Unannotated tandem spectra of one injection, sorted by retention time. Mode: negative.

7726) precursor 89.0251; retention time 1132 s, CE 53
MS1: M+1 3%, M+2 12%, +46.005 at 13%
89.025[100]
71.014[3]
59.432[2]
55.085[2]

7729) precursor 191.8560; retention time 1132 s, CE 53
61.988[100]
145.864[53]
163.874[34]
95.957[7]

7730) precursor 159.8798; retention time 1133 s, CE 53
61.988[100]
141.870[77]
159.880[73]
91.992[24]
102.967[21]
154.174[19]
155.815[18]
57.965[17]

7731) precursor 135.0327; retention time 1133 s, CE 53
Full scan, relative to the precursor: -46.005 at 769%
135.033[100]
92.026[84]
89.025[39]
65.015[39]
66.010[14]
90.914[13]
72.959[13]
55.073[11]

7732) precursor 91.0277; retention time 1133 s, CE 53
67.189[100]
68.307[97]

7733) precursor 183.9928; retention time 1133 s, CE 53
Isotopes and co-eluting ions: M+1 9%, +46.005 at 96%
68.996[100]
69.999[50]
57.976[23]
113.991[22]
112.987[15]
91.992[14]
52.025[11]
75.988[11]
73.958[10]
64.016[10]

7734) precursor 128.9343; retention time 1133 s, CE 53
84.944[100]
68.616[23]
57.272[23]

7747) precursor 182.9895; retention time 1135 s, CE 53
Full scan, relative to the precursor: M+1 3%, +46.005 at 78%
68.996[100]
112.987[23]

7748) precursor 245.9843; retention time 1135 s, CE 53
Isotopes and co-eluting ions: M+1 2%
61.988[100]
105.640[2]
91.988[2]
116.335[2]
152.576[2]

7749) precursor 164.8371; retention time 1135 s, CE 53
164.837[100]
78.960[17]
91.989[14]
91.994[13]
150.034[12]
134.066[12]
68.909[10]

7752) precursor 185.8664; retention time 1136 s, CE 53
61.988[100]
139.874[54]
157.885[42]
91.989[19]
165.904[13]

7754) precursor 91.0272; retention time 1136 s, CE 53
68.199[100]
64.311[99]
56.354[88]
53.694[86]
57.359[81]
53.970[75]

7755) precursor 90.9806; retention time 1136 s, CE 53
75.856[100]
67.463[98]
64.222[93]
56.903[86]

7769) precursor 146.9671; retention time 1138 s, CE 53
61.988[100]

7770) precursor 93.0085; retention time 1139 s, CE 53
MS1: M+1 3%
74.890[100]
93.010[92]
86.919[83]
80.947[81]
72.998[68]
84.117[68]
51.072[67]
58.089[62]
58.055[61]
54.992[60]

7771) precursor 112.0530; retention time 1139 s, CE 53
112.053[100]
91.992[40]
64.695[15]
52.123[14]
60.014[14]

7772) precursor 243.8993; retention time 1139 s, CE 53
61.988[100]
134.856[7]
127.165[6]
77.101[6]

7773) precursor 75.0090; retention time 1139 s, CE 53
75.009[100]
71.499[13]

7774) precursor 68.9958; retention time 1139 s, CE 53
50.632[100]
63.201[92]

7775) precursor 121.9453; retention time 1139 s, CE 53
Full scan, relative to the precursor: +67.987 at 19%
61.988[100]
91.992[34]
94.031[23]
54.925[14]
56.901[13]
73.891[12]

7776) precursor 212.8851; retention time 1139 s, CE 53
120.900[100]
61.988[73]
91.991[18]
156.003[12]

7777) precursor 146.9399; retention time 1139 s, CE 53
61.988[100]

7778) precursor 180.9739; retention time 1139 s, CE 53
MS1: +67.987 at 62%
92.921[100]
135.033[94]
92.026[85]
91.989[83]

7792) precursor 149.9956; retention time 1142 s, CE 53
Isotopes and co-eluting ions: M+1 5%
139.789[100]
112.540[97]
79.090[93]
70.426[91]
70.208[90]
52.881[82]
56.331[78]

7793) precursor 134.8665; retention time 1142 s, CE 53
134.867[100]
92.026[71]
65.015[37]
89.025[25]
66.010[13]

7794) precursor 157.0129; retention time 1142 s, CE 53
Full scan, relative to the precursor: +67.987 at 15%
89.025[100]
54.126[31]
67.079[31]
100.799[30]
101.321[29]
61.866[26]
60.971[26]
58.862[24]

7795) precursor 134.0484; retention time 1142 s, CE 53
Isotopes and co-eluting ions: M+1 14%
134.049[100]
91.991[68]
107.038[42]
57.062[31]
84.007[28]
55.981[22]
57.084[22]

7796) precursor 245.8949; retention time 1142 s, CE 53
61.988[100]
91.991[3]
167.963[3]
113.031[2]
140.170[2]

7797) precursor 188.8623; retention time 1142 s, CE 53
61.988[100]
124.893[21]
160.881[16]
78.071[16]
59.985[13]
93.898[13]

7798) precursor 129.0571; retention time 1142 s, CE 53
84.944[100]
91.992[40]
84.940[22]
76.018[21]
55.911[19]

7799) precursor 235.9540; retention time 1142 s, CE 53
61.988[100]
111.630[15]
134.544[14]
195.735[13]
96.210[12]
96.013[11]

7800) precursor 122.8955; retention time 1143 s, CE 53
55.804[100]
58.550[89]
71.564[88]
68.248[87]
56.810[87]
66.725[87]
51.306[76]
59.814[74]
60.279[70]

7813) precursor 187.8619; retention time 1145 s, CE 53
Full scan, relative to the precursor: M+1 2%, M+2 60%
61.988[100]
141.870[58]
159.880[40]
187.862[6]

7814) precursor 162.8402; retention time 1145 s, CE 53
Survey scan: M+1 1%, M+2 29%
162.841[100]
61.988[18]
91.988[5]
120.987[5]
61.929[4]

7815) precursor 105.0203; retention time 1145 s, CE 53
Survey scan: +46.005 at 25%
59.014[100]
91.990[21]
54.292[13]
98.173[12]
80.916[12]
64.532[11]
60.244[11]
58.637[10]
63.200[10]

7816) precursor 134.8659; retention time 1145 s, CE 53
134.867[100]
92.026[84]
65.015[33]
89.025[28]
91.991[21]

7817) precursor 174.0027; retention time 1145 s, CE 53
61.988[100]
83.281[11]
69.824[10]
53.207[10]
53.014[9]

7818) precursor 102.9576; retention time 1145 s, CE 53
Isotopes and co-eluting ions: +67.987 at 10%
91.991[100]
83.498[52]
63.229[44]
76.838[39]
55.919[37]

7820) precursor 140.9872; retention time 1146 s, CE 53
91.991[100]
81.320[40]
97.290[39]
63.946[32]

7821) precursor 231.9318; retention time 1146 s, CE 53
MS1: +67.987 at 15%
61.988[100]
115.724[12]
139.112[12]
145.500[11]
60.966[11]
84.421[10]
121.664[10]
140.386[10]
60.581[9]

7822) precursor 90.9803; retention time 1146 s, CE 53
55.203[100]
70.724[85]
89.464[81]
56.903[74]
69.186[74]
53.465[72]
57.602[71]

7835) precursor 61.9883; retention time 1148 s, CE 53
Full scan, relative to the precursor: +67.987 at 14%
61.988[100]

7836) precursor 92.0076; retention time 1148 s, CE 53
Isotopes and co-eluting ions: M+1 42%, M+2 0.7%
67.718[100]
79.872[99]
65.047[94]
66.830[93]
86.524[90]
86.799[82]
55.910[80]

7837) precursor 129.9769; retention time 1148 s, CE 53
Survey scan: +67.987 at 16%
61.988[100]
91.242[3]
85.106[3]
67.428[3]
62.865[2]
54.712[2]
51.457[2]

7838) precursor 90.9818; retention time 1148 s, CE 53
79.173[100]
68.064[96]
63.018[93]
60.183[89]

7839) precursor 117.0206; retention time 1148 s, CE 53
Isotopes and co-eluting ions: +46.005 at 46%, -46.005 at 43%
73.030[100]
99.927[55]
53.706[24]

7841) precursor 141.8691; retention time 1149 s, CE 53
91.993[100]
51.919[75]
116.988[73]
66.946[73]

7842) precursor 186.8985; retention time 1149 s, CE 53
61.988[100]
122.895[40]
91.993[12]
50.026[7]
53.073[7]

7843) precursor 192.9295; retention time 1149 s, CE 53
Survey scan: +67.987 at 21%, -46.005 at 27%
91.990[100]
61.988[55]
116.878[47]
135.879[47]
62.969[44]

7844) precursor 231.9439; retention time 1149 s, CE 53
61.988[100]
91.990[19]
99.927[11]
199.910[9]
54.011[7]

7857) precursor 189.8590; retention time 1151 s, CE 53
61.988[100]
143.867[64]
161.877[40]
189.859[8]

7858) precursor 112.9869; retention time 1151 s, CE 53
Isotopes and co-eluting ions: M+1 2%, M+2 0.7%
68.996[100]
112.987[3]
91.992[2]

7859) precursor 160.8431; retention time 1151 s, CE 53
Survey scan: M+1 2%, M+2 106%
160.843[100]
70.056[4]
78.717[4]
97.616[4]
52.021[4]
92.402[4]
126.678[4]

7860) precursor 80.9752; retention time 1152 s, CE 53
61.665[100]
56.924[89]
56.496[88]

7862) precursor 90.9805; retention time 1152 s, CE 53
87.247[100]
85.228[94]
74.720[91]
72.994[84]
75.217[80]
68.607[76]
70.341[76]
66.300[75]

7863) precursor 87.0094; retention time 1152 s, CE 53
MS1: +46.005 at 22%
76.749[100]
58.847[99]
67.743[94]
65.025[94]
54.189[93]
57.331[80]

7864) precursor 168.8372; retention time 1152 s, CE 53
168.838[100]
120.691[88]
109.166[75]
106.592[75]
81.514[70]
116.398[67]
114.931[64]
51.546[63]
67.297[62]
57.793[57]

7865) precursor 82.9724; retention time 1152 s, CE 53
51.766[100]
54.141[97]
69.135[88]

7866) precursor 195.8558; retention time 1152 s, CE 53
61.988[100]
91.993[15]
126.159[11]
166.337[11]
64.508[10]
51.306[8]

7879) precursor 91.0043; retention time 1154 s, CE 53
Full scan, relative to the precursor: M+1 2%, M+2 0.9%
86.962[100]
81.566[100]
69.412[93]
56.702[90]
55.791[90]

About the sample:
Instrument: Thermo Q Exactive Orbitrap
This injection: run type: blank
Study: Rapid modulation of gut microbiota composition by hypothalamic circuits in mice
